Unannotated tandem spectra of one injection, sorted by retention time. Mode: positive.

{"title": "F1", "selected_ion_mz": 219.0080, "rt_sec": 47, "peaks": {"201.046": 100, "181.985": 85, "141.013": 51, "204.091": 40, "177.956": 31, "177.052": 29, "202.127": 28, "203.143": 28, "202.044": 27, "181.006": 24, "137.983": 24, "138.972": 18, "177.095": 18, "121.005": 18}}

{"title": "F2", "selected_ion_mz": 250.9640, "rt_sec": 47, "peaks": {"136.061": 100, "203.052": 23, "212.982": 22, "168.965": 21, "212.005": 19, "166.975": 14, "212.035": 14, "210.987": 14, "209.010": 14, "114.052": 13, "184.940": 12, "137.059": 11, "184.962": 11, "212.994": 11}}

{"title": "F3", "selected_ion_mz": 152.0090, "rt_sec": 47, "peaks": {"135.029": 100, "113.964": 69, "136.039": 29, "72.935": 29, "136.013": 27, "110.037": 13, "134.052": 10, "72.946": 9, "136.066": 8, "135.146": 6, "111.969": 6, "111.979": 5, "131.976": 5, "133.025": 5}}

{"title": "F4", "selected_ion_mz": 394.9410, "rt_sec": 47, "peaks": {"321.019": 100, "377.166": 50, "378.013": 40, "312.897": 40, "377.005": 38, "293.019": 37, "361.020": 31, "379.027": 29, "309.000": 29, "278.105": 29, "279.117": 29, "233.064": 25, "377.021": 25, "346.978": 25}}

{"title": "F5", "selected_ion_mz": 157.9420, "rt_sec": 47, "peaks": {"115.005": 100, "119.032": 68, "144.045": 37, "97.965": 11, "133.076": 10, "117.069": 9, "133.933": 9, "72.930": 9, "116.038": 9, "109.047": 8, "146.054": 7, "134.068": 7, "140.039": 6, "131.940": 5}}

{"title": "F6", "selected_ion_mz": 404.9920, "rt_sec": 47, "peaks": {"349.012": 100, "360.998": 73, "250.001": 73, "274.005": 62, "318.794": 60, "322.011": 58, "359.006": 57, "322.031": 54, "303.007": 50, "329.967": 48, "276.991": 47, "370.028": 43, "275.934": 40, "319.198": 40}}

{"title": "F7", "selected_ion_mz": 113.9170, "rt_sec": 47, "peaks": {"87.993": 100, "89.985": 73}}

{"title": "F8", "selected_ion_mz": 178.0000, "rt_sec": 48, "peaks": {"132.043": 100, "95.972": 93, "136.062": 85, "140.986": 71, "96.963": 69, "98.961": 61, "160.042": 56, "139.990": 51, "135.089": 43, "161.041": 39, "125.061": 31, "162.060": 31, "148.064": 30, "136.986": 28}}

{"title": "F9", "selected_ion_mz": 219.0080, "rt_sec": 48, "peaks": {"201.051": 100, "140.966": 44, "179.061": 40, "202.051": 36, "141.008": 33, "182.997": 29, "176.934": 26, "111.041": 26, "180.006": 25, "178.048": 23, "181.994": 22, "108.047": 22, "132.961": 21, "141.016": 20}}

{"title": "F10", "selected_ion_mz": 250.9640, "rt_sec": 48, "peaks": {"136.061": 100, "166.965": 53, "184.962": 20, "212.980": 18, "150.949": 14, "195.962": 14, "192.998": 14, "137.059": 12, "211.998": 12, "162.075": 12, "233.088": 11, "194.979": 11, "149.988": 11, "193.933": 11}}

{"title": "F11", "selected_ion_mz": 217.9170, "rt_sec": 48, "peaks": {"201.048": 100, "141.012": 39, "202.053": 30, "142.006": 24, "157.029": 20, "148.033": 18, "180.976": 17, "130.923": 15, "77.037": 15, "176.934": 15, "183.928": 14, "189.016": 13, "192.101": 12, "177.105": 11}}

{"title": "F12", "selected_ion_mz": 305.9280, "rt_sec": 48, "peaks": {"182.980": 100, "254.867": 90, "275.053": 81, "177.985": 75, "207.060": 70, "164.869": 57, "130.980": 54, "224.999": 49, "136.064": 49, "226.977": 48, "196.093": 48, "262.068": 47, "200.980": 45, "260.006": 45}}

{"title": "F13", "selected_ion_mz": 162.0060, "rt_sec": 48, "peaks": {"144.043": 100, "148.042": 24, "115.007": 19, "147.072": 15, "134.062": 13, "124.959": 11, "148.070": 10, "87.992": 8, "137.057": 7, "97.962": 7, "145.045": 5, "116.052": 5, "121.077": 5, "92.025": 4}}

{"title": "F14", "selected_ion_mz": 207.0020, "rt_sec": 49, "peaks": {"188.034": 100, "132.040": 46, "191.032": 45, "164.979": 29, "167.976": 22, "144.045": 22, "126.949": 20, "160.038": 19, "162.058": 13, "144.960": 12, "166.962": 10, "178.083": 9, "182.995": 8, "136.062": 8}}

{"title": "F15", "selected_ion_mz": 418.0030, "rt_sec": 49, "peaks": {"335.027": 100, "321.022": 55, "379.022": 47, "377.011": 46, "294.931": 28, "376.958": 22, "361.012": 19, "236.998": 17, "339.017": 16, "376.009": 16, "322.009": 15, "322.024": 15, "349.014": 13, "290.030": 13}}

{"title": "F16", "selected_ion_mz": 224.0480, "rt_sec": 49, "peaks": {"141.994": 100, "185.986": 88, "139.979": 45, "97.969": 41, "183.968": 34, "140.968": 18, "183.988": 18, "113.963": 16, "206.084": 14, "207.029": 12, "141.960": 12, "181.986": 12, "161.071": 11, "140.980": 11}}

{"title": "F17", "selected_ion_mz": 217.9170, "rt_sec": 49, "peaks": {"141.011": 100, "201.043": 48, "132.938": 17, "202.051": 14, "83.060": 14, "200.018": 11, "156.991": 11, "173.015": 11, "203.132": 11, "178.050": 9, "180.024": 9, "199.154": 9, "160.978": 9, "166.003": 9}}

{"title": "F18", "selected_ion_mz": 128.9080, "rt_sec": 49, "peaks": {"112.044": 100, "113.966": 48, "78.038": 35, "111.044": 32, "105.032": 23, "110.035": 18, "77.043": 13, "104.055": 12, "111.068": 10, "113.047": 10, "126.835": 7, "127.056": 7}}

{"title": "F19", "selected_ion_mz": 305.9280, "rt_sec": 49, "peaks": {"136.064": 100, "254.866": 100, "262.053": 89, "268.100": 83, "224.949": 68, "245.992": 66, "220.006": 62, "200.988": 60, "264.068": 59, "197.013": 58, "265.031": 55, "206.926": 51, "288.906": 50, "207.021": 49}}

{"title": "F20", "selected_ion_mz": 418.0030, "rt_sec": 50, "peaks": {"335.027": 100, "321.014": 64, "377.320": 43, "246.115": 39, "379.020": 37, "377.015": 33, "336.031": 29, "333.045": 29, "339.198": 29, "262.004": 25, "213.996": 23, "335.979": 21, "376.030": 21, "304.993": 21}}

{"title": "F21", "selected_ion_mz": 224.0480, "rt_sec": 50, "peaks": {"141.996": 100, "185.984": 55, "139.979": 27, "97.971": 16, "141.957": 11, "142.946": 11, "178.074": 11, "132.050": 11, "138.960": 10, "166.954": 9, "206.031": 9, "207.031": 7, "183.971": 7, "140.961": 7}}

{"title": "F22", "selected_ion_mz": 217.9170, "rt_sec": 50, "peaks": {"201.047": 100, "159.018": 34, "141.009": 29, "176.934": 24, "178.164": 20, "129.006": 18, "178.125": 16, "135.009": 15, "198.952": 14, "55.018": 13, "173.089": 12, "199.996": 12, "164.973": 11, "132.938": 11}}

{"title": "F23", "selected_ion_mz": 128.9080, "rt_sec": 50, "peaks": {"104.051": 100, "105.034": 80, "110.045": 59, "113.964": 40, "110.033": 29, "77.038": 27, "110.088": 22, "102.047": 18, "97.008": 18, "112.037": 14, "104.126": 13, "97.028": 11, "80.015": 9, "103.059": 7}}

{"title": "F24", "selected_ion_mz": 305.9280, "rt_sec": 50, "peaks": {"248.014": 100, "136.063": 83, "222.953": 56, "219.966": 52, "266.021": 51, "265.956": 51, "264.999": 50, "226.970": 49, "223.987": 47, "176.073": 46, "209.981": 45, "177.986": 42, "254.869": 41, "182.988": 40}}

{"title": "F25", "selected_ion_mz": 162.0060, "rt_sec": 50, "peaks": {"144.045": 100, "148.040": 23, "145.045": 23, "134.060": 15, "122.062": 13, "148.072": 12, "151.063": 8, "89.035": 8, "149.024": 6, "121.042": 6, "120.042": 6, "142.909": 6, "119.058": 5, "117.004": 5}}

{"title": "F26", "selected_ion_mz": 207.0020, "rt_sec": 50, "peaks": {"188.036": 100, "191.035": 37, "144.044": 14, "132.048": 13, "166.958": 11, "164.980": 11, "189.038": 10, "126.949": 9, "167.974": 8, "178.050": 5, "160.049": 5, "184.967": 5, "160.037": 4, "192.063": 4}}

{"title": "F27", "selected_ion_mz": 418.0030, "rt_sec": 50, "peaks": {"335.024": 100, "377.014": 52, "321.018": 47, "379.022": 38, "361.016": 35, "339.199": 28, "335.006": 26, "334.019": 25, "330.003": 23, "359.001": 23, "333.026": 22, "276.983": 21, "334.001": 20, "191.999": 18}}

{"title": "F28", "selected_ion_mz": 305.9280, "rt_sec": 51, "peaks": {"136.059": 100, "265.969": 69, "182.984": 59, "195.973": 56, "248.018": 55, "264.052": 55, "175.969": 41, "184.003": 41, "177.982": 40, "193.927": 40, "234.919": 37, "268.010": 35, "180.960": 34, "289.033": 33}}

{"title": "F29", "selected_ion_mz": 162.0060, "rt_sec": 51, "peaks": {"144.044": 100, "136.078": 21, "145.043": 19, "122.020": 14, "106.066": 12, "148.037": 11, "124.899": 10, "117.033": 9, "136.069": 9, "134.066": 8, "119.041": 7, "142.000": 7, "137.072": 7, "135.075": 6}}

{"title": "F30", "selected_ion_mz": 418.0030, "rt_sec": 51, "peaks": {"335.027": 100, "379.016": 70, "377.008": 47, "321.018": 44, "385.891": 22, "315.961": 18, "291.988": 18, "337.169": 17, "206.039": 17, "339.197": 17, "140.108": 15, "282.067": 15, "358.994": 15, "286.956": 14}}

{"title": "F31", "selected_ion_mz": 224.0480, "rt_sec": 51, "peaks": {"141.996": 100, "185.986": 59, "183.934": 40, "139.979": 38, "97.970": 32, "165.056": 24, "141.958": 21, "207.032": 18, "166.963": 17, "123.049": 16, "84.043": 15, "140.960": 14, "86.061": 11, "101.028": 11}}

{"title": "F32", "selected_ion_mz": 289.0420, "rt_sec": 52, "peaks": {"248.989": 100, "204.965": 99, "207.026": 97, "209.960": 71, "269.974": 71, "232.958": 66, "217.050": 65, "275.054": 65, "187.937": 64, "244.127": 61, "204.052": 60, "160.956": 60, "235.059": 59, "207.994": 55}}

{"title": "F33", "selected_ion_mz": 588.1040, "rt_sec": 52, "peaks": {"322.023": 100, "250.001": 26, "339.028": 21, "457.079": 17, "324.016": 16, "323.018": 11, "304.006": 10, "248.987": 10, "277.999": 10, "588.105": 10, "189.981": 8, "290.983": 7, "274.012": 7, "394.043": 7}}

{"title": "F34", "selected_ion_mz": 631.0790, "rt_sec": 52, "peaks": {"481.028": 100, "613.074": 41, "453.039": 24, "322.024": 23, "250.001": 15, "464.022": 14, "482.036": 13, "499.038": 12, "303.013": 12, "480.021": 10, "136.067": 9, "358.994": 7, "345.968": 7, "251.000": 7}}

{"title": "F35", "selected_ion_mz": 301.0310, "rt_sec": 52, "peaks": {"285.100": 100, "268.012": 90, "172.863": 82, "212.984": 72, "258.996": 68, "98.980": 67, "259.986": 53, "261.988": 50, "128.948": 48, "235.868": 46, "226.877": 46, "230.992": 46, "162.060": 43, "149.102": 42}}

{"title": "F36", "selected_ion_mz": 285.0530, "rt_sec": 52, "peaks": {"124.039": 100, "250.060": 83, "268.985": 71, "241.039": 71, "201.864": 63, "268.967": 57, "247.017": 55, "141.993": 54, "267.055": 50, "269.978": 43, "270.993": 43, "157.869": 41, "246.995": 38, "241.993": 35}}

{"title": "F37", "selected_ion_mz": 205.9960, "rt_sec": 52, "peaks": {"191.035": 100, "188.035": 52, "178.065": 17, "188.076": 16, "126.945": 14, "146.969": 12, "161.065": 10, "162.060": 9, "169.012": 9, "164.986": 8, "167.978": 8, "141.049": 8, "188.020": 8, "149.033": 7}}

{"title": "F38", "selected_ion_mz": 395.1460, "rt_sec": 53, "peaks": {"377.166": 100, "321.025": 57, "331.977": 51, "266.122": 33, "377.007": 30, "278.107": 29, "264.094": 24, "377.315": 22, "315.009": 19, "292.986": 18, "378.181": 16, "293.023": 16, "305.024": 15, "205.999": 15}}

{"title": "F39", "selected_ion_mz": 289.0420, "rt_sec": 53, "peaks": {"275.053": 100, "209.964": 60, "250.985": 50, "263.053": 47, "251.994": 44, "205.957": 43, "249.040": 35, "191.937": 34, "264.063": 34, "83.067": 34, "249.984": 33, "209.989": 33, "188.950": 32, "248.995": 32}}

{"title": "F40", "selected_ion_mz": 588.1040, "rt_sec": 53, "peaks": {"322.023": 100, "249.998": 26, "339.023": 25, "324.026": 17, "323.025": 12, "394.042": 12, "136.063": 10, "260.998": 8, "207.989": 7, "458.083": 7, "514.063": 6, "278.002": 6, "291.002": 6, "206.016": 6}}

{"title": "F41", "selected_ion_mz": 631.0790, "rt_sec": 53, "peaks": {"481.031": 100, "453.033": 44, "613.072": 38, "482.041": 29, "499.046": 28, "322.022": 18, "454.046": 15, "482.020": 12, "322.039": 9, "614.072": 9, "136.061": 8, "483.022": 8, "498.002": 7, "323.020": 7}}

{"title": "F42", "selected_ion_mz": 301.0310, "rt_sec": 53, "peaks": {"172.862": 100, "285.100": 83, "218.869": 45, "220.986": 38, "102.093": 37, "282.056": 36, "274.006": 31, "283.070": 31, "129.915": 30, "262.007": 29, "261.012": 28, "200.991": 26, "169.005": 26, "251.988": 25}}

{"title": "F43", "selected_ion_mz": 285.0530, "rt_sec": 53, "peaks": {"124.035": 100, "124.046": 65, "268.979": 64, "245.988": 49, "143.002": 41, "136.060": 34, "203.079": 31, "272.056": 31, "243.986": 30, "201.864": 29, "269.980": 28, "169.930": 24, "244.100": 24, "247.022": 24}}

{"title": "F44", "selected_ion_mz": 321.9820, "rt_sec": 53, "peaks": {"195.969": 100, "285.102": 59, "193.952": 55, "279.006": 52, "221.941": 38, "239.962": 35, "249.032": 29, "284.102": 29, "279.020": 23, "141.993": 22, "281.017": 20, "240.001": 19, "235.017": 19, "196.949": 17}}

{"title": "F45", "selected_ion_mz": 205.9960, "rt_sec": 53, "peaks": {"191.034": 100, "144.041": 11, "189.018": 10, "192.041": 9, "190.086": 8, "167.968": 7, "134.044": 7, "126.946": 7, "177.035": 7, "147.045": 6, "189.983": 5, "167.981": 5, "188.074": 5, "164.053": 5}}

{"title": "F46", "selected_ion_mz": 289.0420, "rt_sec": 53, "peaks": {"209.963": 100, "250.980": 89, "248.016": 70, "208.961": 70, "275.053": 65, "246.048": 47, "180.997": 45, "206.986": 43, "248.995": 42, "151.039": 40, "205.985": 39, "203.976": 38, "226.959": 38, "132.900": 37}}

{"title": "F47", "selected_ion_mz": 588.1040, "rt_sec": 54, "peaks": {"322.025": 100, "250.003": 21, "457.075": 17, "248.993": 17, "323.023": 16, "277.995": 14, "339.021": 14, "261.998": 13, "393.031": 13, "340.030": 11, "303.005": 10, "324.021": 10, "251.000": 9, "394.046": 8}}

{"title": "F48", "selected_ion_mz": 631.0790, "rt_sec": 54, "peaks": {"481.031": 100, "613.074": 28, "453.035": 27, "499.041": 25, "482.029": 21, "322.023": 20, "614.074": 15, "323.025": 11, "430.002": 10, "136.059": 9, "277.991": 8, "454.038": 8, "595.022": 8, "463.010": 6}}

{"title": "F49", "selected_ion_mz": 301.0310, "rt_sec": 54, "peaks": {"285.101": 100, "283.060": 93, "258.987": 78, "102.093": 73, "172.858": 49, "262.995": 37, "212.992": 35, "255.063": 35, "140.963": 32, "263.963": 31, "198.931": 30, "240.001": 29, "259.980": 28, "220.003": 28}}

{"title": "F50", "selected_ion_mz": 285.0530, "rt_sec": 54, "peaks": {"124.038": 100, "268.976": 71, "268.073": 66, "181.979": 59, "243.985": 47, "270.098": 39, "225.964": 37, "159.125": 33, "201.864": 31, "166.955": 29, "247.024": 29, "166.976": 29, "260.155": 27, "157.874": 26}}

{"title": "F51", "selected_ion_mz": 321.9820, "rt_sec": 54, "peaks": {"285.098": 100, "276.996": 30, "195.966": 29, "188.982": 28, "281.976": 27, "230.842": 26, "181.005": 25, "225.962": 23, "303.008": 23, "182.988": 21, "177.965": 21, "198.968": 21, "239.960": 21, "155.011": 20}}

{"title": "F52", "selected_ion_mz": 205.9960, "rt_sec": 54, "peaks": {"191.036": 100, "134.063": 21, "133.081": 18, "161.070": 17, "192.044": 15, "137.059": 13, "160.060": 12, "91.059": 11, "125.060": 10, "126.944": 9, "167.032": 8, "132.049": 8, "180.070": 8, "166.981": 8}}

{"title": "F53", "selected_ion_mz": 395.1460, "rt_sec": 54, "peaks": {"377.166": 100, "377.013": 63, "266.125": 57, "278.100": 29, "353.180": 26, "322.026": 23, "303.006": 23, "321.027": 21, "266.110": 20, "109.091": 19, "321.015": 19, "293.021": 17, "269.180": 17, "351.042": 17}}

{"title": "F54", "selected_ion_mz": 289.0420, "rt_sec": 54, "peaks": {"250.989": 100, "207.029": 84, "250.015": 83, "154.047": 80, "203.028": 65, "275.058": 61, "270.965": 61, "246.997": 59, "249.979": 58, "124.989": 56, "251.993": 55, "211.879": 51, "208.947": 47, "209.980": 46}}

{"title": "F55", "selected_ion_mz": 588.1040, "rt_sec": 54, "peaks": {"322.022": 100, "339.022": 21, "250.002": 19, "457.076": 13, "340.025": 11, "262.003": 10, "323.026": 10, "394.042": 8, "136.065": 7, "248.994": 7, "453.056": 7, "381.040": 7, "235.987": 7, "278.003": 6}}

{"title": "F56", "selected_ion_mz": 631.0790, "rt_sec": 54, "peaks": {"481.030": 100, "453.039": 58, "613.073": 44, "482.031": 29, "322.024": 25, "631.085": 21, "499.041": 15, "136.062": 9, "250.002": 9, "207.993": 8, "303.011": 8, "463.023": 7, "435.031": 7, "614.073": 5}}

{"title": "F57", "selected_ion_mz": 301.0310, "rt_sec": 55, "peaks": {"172.862": 100, "242.989": 64, "187.025": 54, "189.981": 52, "262.006": 52, "184.868": 45, "286.106": 43, "173.872": 42, "217.869": 40, "263.007": 40, "272.086": 40, "180.869": 38, "220.003": 37, "165.055": 37}}

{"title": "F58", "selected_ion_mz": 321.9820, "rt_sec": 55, "peaks": {"285.104": 100, "284.099": 58, "297.084": 51, "167.032": 36, "281.064": 30, "281.007": 27, "242.967": 25, "262.873": 24, "244.907": 22, "295.052": 20, "237.085": 19, "275.995": 19, "233.072": 19, "135.042": 19}}

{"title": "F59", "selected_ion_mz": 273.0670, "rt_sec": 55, "peaks": {"191.034": 100, "192.033": 19, "255.103": 11, "189.981": 10, "191.999": 10, "234.999": 8, "230.142": 7, "231.972": 7, "242.269": 7, "173.872": 5, "142.070": 5, "143.036": 5, "251.819": 4, "219.069": 4}}

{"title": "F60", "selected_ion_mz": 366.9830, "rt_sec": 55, "peaks": {"322.023": 100, "250.002": 40, "248.996": 28, "191.999": 22, "261.998": 18, "189.978": 13, "207.992": 10, "321.023": 9, "190.985": 9, "251.006": 7, "235.991": 7, "303.000": 7, "323.030": 7, "277.997": 7}}

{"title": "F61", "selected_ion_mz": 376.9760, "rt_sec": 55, "peaks": {"335.163": 100, "337.177": 31, "336.159": 25, "251.069": 18, "251.131": 18, "166.058": 17, "265.195": 17, "311.812": 14, "334.150": 13, "362.180": 12, "295.000": 12, "183.121": 12, "289.975": 11, "361.252": 11}}

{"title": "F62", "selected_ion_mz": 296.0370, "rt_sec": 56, "peaks": {"211.004": 100, "258.008": 97, "120.079": 89, "136.063": 81, "257.039": 79, "152.996": 75, "236.936": 74, "210.960": 72, "217.983": 71, "122.071": 70, "144.930": 70, "156.998": 70, "254.031": 69, "198.969": 68}}

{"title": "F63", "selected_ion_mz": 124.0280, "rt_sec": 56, "peaks": {"109.051": 100, "68.048": 42, "96.012": 29, "80.049": 11, "110.022": 9}}

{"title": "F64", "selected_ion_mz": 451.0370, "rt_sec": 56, "peaks": {"322.024": 100, "248.997": 47, "262.004": 37, "250.002": 34, "136.064": 28, "335.042": 26, "275.038": 24, "243.987": 24, "339.009": 23, "191.995": 20, "407.072": 19, "190.982": 19, "278.003": 17, "323.023": 17}}

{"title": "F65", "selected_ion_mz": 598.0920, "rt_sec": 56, "peaks": {"598.100": 100, "136.060": 62, "330.023": 54, "136.069": 52, "582.083": 48, "391.025": 43, "271.073": 29, "338.044": 28, "545.492": 27, "456.079": 26, "505.004": 26, "322.020": 25, "333.054": 25, "428.937": 24}}

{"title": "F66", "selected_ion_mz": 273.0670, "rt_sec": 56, "peaks": {"191.034": 100, "192.000": 18, "233.977": 13, "139.059": 9, "255.106": 8, "107.009": 8, "258.141": 8, "229.050": 8, "190.006": 7, "247.058": 7, "158.973": 7, "191.075": 6, "205.004": 6, "175.039": 6}}

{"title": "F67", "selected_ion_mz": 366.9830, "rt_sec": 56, "peaks": {"322.021": 100, "250.003": 78, "248.994": 30, "262.002": 22, "323.023": 20, "190.986": 17, "303.002": 17, "234.983": 16, "189.983": 14, "321.015": 13, "207.988": 13, "289.997": 12, "324.031": 11, "275.010": 10}}

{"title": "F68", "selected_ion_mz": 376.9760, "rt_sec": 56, "peaks": {"335.158": 100, "335.174": 66, "317.031": 36, "217.052": 28, "337.184": 24, "336.184": 24, "336.168": 23, "226.182": 22, "288.000": 21, "360.050": 20, "274.106": 20, "338.179": 18, "253.191": 17, "277.013": 17}}

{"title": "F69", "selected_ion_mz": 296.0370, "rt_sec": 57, "peaks": {"143.018": 100, "254.015": 93, "250.104": 78, "136.062": 62, "234.111": 44, "158.925": 42, "279.948": 41, "180.941": 41, "198.966": 39, "212.976": 38, "217.996": 36, "217.975": 35, "237.063": 33, "142.003": 32}}

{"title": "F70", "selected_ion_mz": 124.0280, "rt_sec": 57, "peaks": {"124.030": 100, "81.055": 83, "106.074": 71, "108.047": 59, "69.072": 30}}

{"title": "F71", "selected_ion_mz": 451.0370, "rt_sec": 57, "peaks": {"322.020": 100, "249.999": 52, "248.993": 52, "136.062": 45, "262.006": 36, "191.995": 27, "374.985": 23, "324.031": 23, "391.997": 21, "265.995": 21, "381.036": 19, "417.036": 18, "251.004": 18, "407.067": 18}}

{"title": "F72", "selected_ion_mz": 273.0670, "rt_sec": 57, "peaks": {"191.033": 100, "191.997": 20, "255.096": 14, "192.040": 13, "193.955": 9, "163.037": 9, "235.024": 9, "231.996": 9, "193.975": 8, "142.072": 7, "194.087": 7, "234.984": 6, "253.091": 6, "191.986": 5}}

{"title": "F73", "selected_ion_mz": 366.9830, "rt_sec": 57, "peaks": {"322.025": 100, "250.004": 47, "189.981": 33, "248.995": 26, "262.002": 26, "191.996": 18, "323.021": 17, "321.024": 12, "207.994": 11, "277.998": 9, "235.986": 9, "232.997": 8, "302.998": 8, "252.112": 8}}

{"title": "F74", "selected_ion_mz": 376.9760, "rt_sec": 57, "peaks": {"335.167": 100, "337.177": 28, "314.798": 19, "293.225": 18, "145.012": 16, "276.996": 15, "334.971": 14, "217.059": 13, "309.043": 12, "182.983": 11, "239.073": 11, "309.260": 11, "340.994": 11, "320.002": 11}}

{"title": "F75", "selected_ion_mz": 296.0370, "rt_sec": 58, "peaks": {"252.041": 100, "214.052": 87, "258.002": 69, "281.044": 67, "171.976": 62, "216.876": 62, "250.038": 57, "141.996": 55, "250.003": 50, "281.080": 46, "256.959": 46, "157.013": 44, "122.070": 42, "230.984": 41}}

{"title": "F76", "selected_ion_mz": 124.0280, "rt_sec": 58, "peaks": {"109.051": 100, "106.032": 27, "108.045": 19, "110.040": 5}}

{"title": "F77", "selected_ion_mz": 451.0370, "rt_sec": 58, "peaks": {"322.031": 100, "328.974": 60, "413.269": 43, "215.968": 31, "184.889": 30, "250.009": 30, "408.084": 30, "235.985": 26, "136.061": 25, "275.059": 24, "330.990": 22, "379.019": 21, "303.028": 20, "249.042": 19}}

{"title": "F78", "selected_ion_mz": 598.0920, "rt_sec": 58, "peaks": {"136.067": 100, "347.041": 80, "559.075": 78, "475.910": 74, "322.026": 64, "268.093": 63, "475.071": 62, "325.976": 58, "152.053": 55, "312.978": 53, "404.038": 52, "303.986": 50, "403.017": 50, "391.010": 50}}

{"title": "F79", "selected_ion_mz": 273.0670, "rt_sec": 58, "peaks": {"191.032": 100, "135.044": 9, "247.059": 5, "192.040": 4, "255.108": 4, "193.995": 4, "227.002": 4, "193.955": 3, "153.075": 3, "213.094": 3, "139.057": 3, "258.139": 3, "213.108": 2, "248.155": 2}}

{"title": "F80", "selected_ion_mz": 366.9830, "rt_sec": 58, "peaks": {"250.007": 100, "322.029": 98, "261.998": 89, "249.994": 81, "236.111": 69, "321.017": 53, "248.016": 45, "325.153": 43, "136.063": 42, "277.999": 40, "264.865": 40, "178.041": 34, "275.017": 34, "327.065": 33}}

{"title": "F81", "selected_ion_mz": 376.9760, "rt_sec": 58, "peaks": {"335.169": 100, "336.186": 37, "250.961": 28, "337.191": 27, "337.176": 26, "361.013": 24, "265.190": 22, "335.028": 17, "317.025": 15, "295.013": 13, "336.169": 13, "363.015": 13, "150.091": 12, "253.190": 11}}

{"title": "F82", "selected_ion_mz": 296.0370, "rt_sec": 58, "peaks": {"214.013": 100, "258.018": 87, "137.060": 73, "212.003": 71, "259.019": 67, "255.061": 63, "257.131": 51, "281.050": 51, "172.974": 48, "250.102": 48, "101.062": 45, "136.066": 44, "254.039": 42, "255.012": 41}}

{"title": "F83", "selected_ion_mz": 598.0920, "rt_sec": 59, "peaks": {"345.954": 100, "170.001": 97, "173.009": 94, "175.979": 88, "266.961": 86, "374.451": 86, "399.318": 82, "513.924": 81, "344.059": 79, "408.057": 72, "540.064": 72, "337.942": 66, "471.081": 64, "522.837": 64}}

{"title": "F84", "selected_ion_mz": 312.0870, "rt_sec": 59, "peaks": {"180.088": 100, "136.061": 14, "137.068": 8, "185.001": 8, "181.093": 7, "247.045": 6, "258.118": 6, "265.066": 6, "162.071": 6, "166.050": 5, "256.883": 4, "150.989": 4, "225.966": 4, "162.081": 4}}

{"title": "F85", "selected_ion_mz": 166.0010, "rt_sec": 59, "peaks": {"148.043": 100, "150.053": 97, "96.961": 77, "150.075": 48, "124.956": 47, "136.049": 41, "128.953": 38, "148.033": 29, "119.068": 19, "137.088": 19, "95.027": 18, "138.052": 18, "152.069": 17, "122.091": 16}}

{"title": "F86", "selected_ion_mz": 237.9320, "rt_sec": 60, "peaks": {"161.072": 100, "205.060": 79, "102.084": 25, "153.997": 22, "197.985": 21, "154.976": 19, "168.025": 17, "155.978": 15, "173.985": 15, "134.057": 15, "154.986": 15, "153.977": 14, "153.002": 14, "181.052": 13}}

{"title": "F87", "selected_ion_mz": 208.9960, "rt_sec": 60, "peaks": {"191.035": 100, "126.949": 12, "192.038": 10, "135.046": 9, "150.056": 9, "171.024": 7, "192.066": 7, "168.983": 6, "190.083": 5, "138.063": 4, "163.043": 4, "109.044": 4, "128.969": 4, "128.955": 4}}

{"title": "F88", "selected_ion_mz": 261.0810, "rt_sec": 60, "peaks": {"94.980": 100, "236.065": 86, "221.987": 85, "220.968": 83, "243.090": 81, "235.076": 73, "180.043": 68, "172.984": 65, "245.035": 64, "218.991": 60, "155.975": 56, "177.010": 54, "132.952": 52, "196.097": 52}}

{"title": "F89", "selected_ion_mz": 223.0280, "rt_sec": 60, "peaks": {"97.970": 100, "181.989": 74, "141.993": 67, "139.980": 66, "140.963": 55, "208.096": 52, "165.059": 50, "205.059": 38, "204.090": 35, "162.075": 35, "124.894": 34, "161.073": 32, "176.070": 32, "206.039": 27}}

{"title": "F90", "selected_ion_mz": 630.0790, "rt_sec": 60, "peaks": {"406.000": 100, "594.054": 48, "406.987": 43, "231.084": 41, "477.062": 37, "543.998": 30, "513.968": 27, "344.987": 27, "403.986": 27, "241.963": 27, "459.081": 25, "360.897": 24, "361.967": 24, "303.012": 23}}

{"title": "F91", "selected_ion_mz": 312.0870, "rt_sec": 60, "peaks": {"180.089": 100, "136.063": 11, "191.037": 5, "265.068": 5, "163.063": 4, "225.995": 4, "162.080": 4, "183.003": 4, "181.090": 3, "140.966": 3, "137.060": 3, "294.065": 3, "226.997": 3, "193.965": 3}}

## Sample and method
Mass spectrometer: Xevo TQ MS
Sample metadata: run type: pooled QC
Title: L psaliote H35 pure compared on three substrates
